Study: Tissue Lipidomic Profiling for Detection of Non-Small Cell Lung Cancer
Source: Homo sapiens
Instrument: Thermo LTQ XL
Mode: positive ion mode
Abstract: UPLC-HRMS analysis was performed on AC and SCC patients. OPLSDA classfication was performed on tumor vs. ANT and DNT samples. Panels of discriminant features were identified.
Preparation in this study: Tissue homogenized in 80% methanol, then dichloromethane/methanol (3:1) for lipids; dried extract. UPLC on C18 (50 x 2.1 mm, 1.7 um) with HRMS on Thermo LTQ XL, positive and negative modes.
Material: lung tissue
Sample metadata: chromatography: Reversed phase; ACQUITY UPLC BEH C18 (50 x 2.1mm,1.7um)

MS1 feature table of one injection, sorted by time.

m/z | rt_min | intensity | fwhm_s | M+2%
786.5245 | 9.94 | 1.0e6 | 12 | -
118.0863 | 9.94 | 9.3e5 | 15 | -
752.0029 | 9.94 | 9.2e5 | 19 | -
631.4694 | 9.94 | 6.7e5 | 14 | -
821.6737 | 9.96 | 3.0e6 | 14 | -
575.5035 | 9.96 | 2.3e6 | 20 | -
481.3116 | 9.96 | 1.4e6 | 19 | -
328.3208 | 9.96 | 7.9e5 | 33 | -
454.2926 | 9.96 | 7.3e5 | 16 | -
552.5343 | 9.96 | 7.1e5 | 10 | -
602.5219 | 9.96 | 5.9e5 | 14 | -
534.5247 | 9.96 | 4.8e5 | 9 | -
760.6151 | 9.98 | 3.8e6 | 6 | -
385.3501 | 9.98 | 1.8e6 | 40 | -
641.5111 | 9.98 | 1.0e6 | 7 | -
693.5261 | 9.98 | 6.1e5 | 8 | -
561.5237 | 10.00 | 4.3e6 | 28 | -
339.3449 | 10.00 | 3.1e6 | 23 | -
810.6354 | 10.00 | 2.8e6 | 20 | -
743.5757 | 10.00 | 8.8e5 | 10 | -
275.2578 | 10.00 | 7.7e5 | 33 | -
541.5380 | 10.00 | 7.0e5 | 8 | -
119.1067 | 10.00 | 5.7e5 | 8 | -
804.5899 | 10.02 | 5.7e6 | 12 | -
774.5633 | 10.02 | 5.5e6 | 16 | -
874.6673 | 10.02 | 3.3e6 | 22 | 39
337.2733 | 10.02 | 3.1e6 | 10 | -
1080.7398 | 10.02 | 1.3e6 | 13 | -
587.5400 | 10.02 | 1.1e6 | 12 | -
890.6615 | 10.02 | 1.0e6 | 19 | -
717.5904 | 10.02 | 1.0e6 | 12 | -
782.6449 | 10.02 | 8.3e5 | 13 | -
818.6384 | 10.02 | 7.5e5 | 10 | -
384.3468 | 10.04 | 4.7e6 | 64 | -
788.6595 | 10.04 | 2.6e6 | 6 | -
766.5368 | 10.04 | 9.8e5 | 7 | -
626.5358 | 10.04 | 8.9e5 | 8 | -
732.5886 | 10.06 | 7.4e6 | 15 | -
601.5188 | 10.06 | 1.9e6 | 13 | -
756.5478 | 10.06 | 1.0e6 | 14 | -
894.6216 | 10.06 | 9.2e5 | 9 | -
388.3934 | 10.06 | 7.9e5 | 13 | -
678.5424 | 10.08 | 3.1e6 | 19 | -
805.5904 | 10.08 | 2.6e6 | 26 | -
619.5287 | 10.08 | 9.3e5 | 14 | -
883.6091 | 10.10 | 7.5e5 | 9 | -
1132.7683 | 10.12 | 1.1e6 | 14 | -
269.2110 | 10.12 | 1.0e6 | 17 | -
765.5602 | 10.12 | 7.6e5 | 15 | -
822.6004 | 10.12 | 7.1e5 | 9 | -
800.5562 | 10.14 | 1.4e6 | 19 | -
762.6737 | 10.16 | 7.6e6 | 16 | -
762.4874 | 10.16 | 1.7e6 | 9 | -
806.5978 | 10.16 | 1.3e6 | 14 | -
869.6094 | 10.16 | 8.6e5 | 27 | -
264.2682 | 10.16 | 8.2e5 | 8 | -
747.5689 | 10.18 | 8.3e5 | 12 | -
190.6472 | 10.19 | 3.1e6 | 17 | -
190.8980 | 10.19 | 1.3e6 | 17 | -
167.0126 | 10.19 | 8.6e5 | 14 | -
820.6530 | 10.21 | 2.3e6 | 19 | -
826.6287 | 10.21 | 9.5e5 | 12 | -
190.1573 | 10.21 | 5.6e5 | 14 | -
189.9064 | 10.25 | 1.2e6 | 21 | -
745.6224 | 10.27 | 1.8e6 | 34 | -
763.1663 | 10.27 | 1.6e6 | 12 | -
587.5401 | 10.27 | 1.2e6 | 21 | -
865.6503 | 10.29 | 3.0e6 | 34 | -
613.5554 | 10.29 | 1.5e6 | 26 | -
1073.3062 | 10.29 | 1.2e6 | 14 | -
478.2929 | 10.31 | 1.1e6 | 15 | -
759.0606 | 10.31 | 8.4e5 | 8 | -
767.5775 | 10.35 | 5.6e6 | 68 | -
788.7360 | 10.35 | 1.4e6 | 24 | -
1074.3052 | 10.35 | 1.4e6 | 16 | -
781.6233 | 10.35 | 8.1e5 | 8 | -
119.1068 | 10.35 | 7.8e5 | 13 | -
103.1121 | 10.37 | 3.8e6 | 41 | -
811.7491 | 10.37 | 3.0e6 | 16 | -
788.7146 | 10.37 | 2.8e6 | 22 | -
159.0416 | 10.37 | 2.5e6 | 52 | -
185.0765 | 10.37 | 2.2e6 | 37 | -
788.0108 | 10.37 | 1.9e6 | 7 | -
226.1200 | 10.37 | 1.2e6 | 48 | -
811.0341 | 10.37 | 9.3e5 | 28 | -
776.5808 | 10.39 | 5.1e6 | 15 | -
864.6468 | 10.41 | 4.3e6 | 44 | -
197.1511 | 10.41 | 3.0e6 | 37 | -
817.6776 | 10.41 | 1.5e6 | 21 | -
792.6255 | 10.43 | 6.5e6 | 31 | -
197.4020 | 10.43 | 1.6e6 | 35 | -
790.2182 | 10.45 | 8.6e5 | 19 | -
788.5184 | 10.47 | 2.5e6 | 28 | -
202.9140 | 10.47 | 1.6e6 | 41 | -
763.5314 | 10.47 | 1.4e6 | 15 | -
184.0776 | 10.47 | 9.5e5 | 10 | -
812.2907 | 10.47 | 8.6e5 | 17 | -
118.0652 | 10.47 | 5.7e5 | 12 | -
600.5715 | 10.48 | 2.7e6 | 10 | -
747.5663 | 10.48 | 1.2e6 | 9 | -
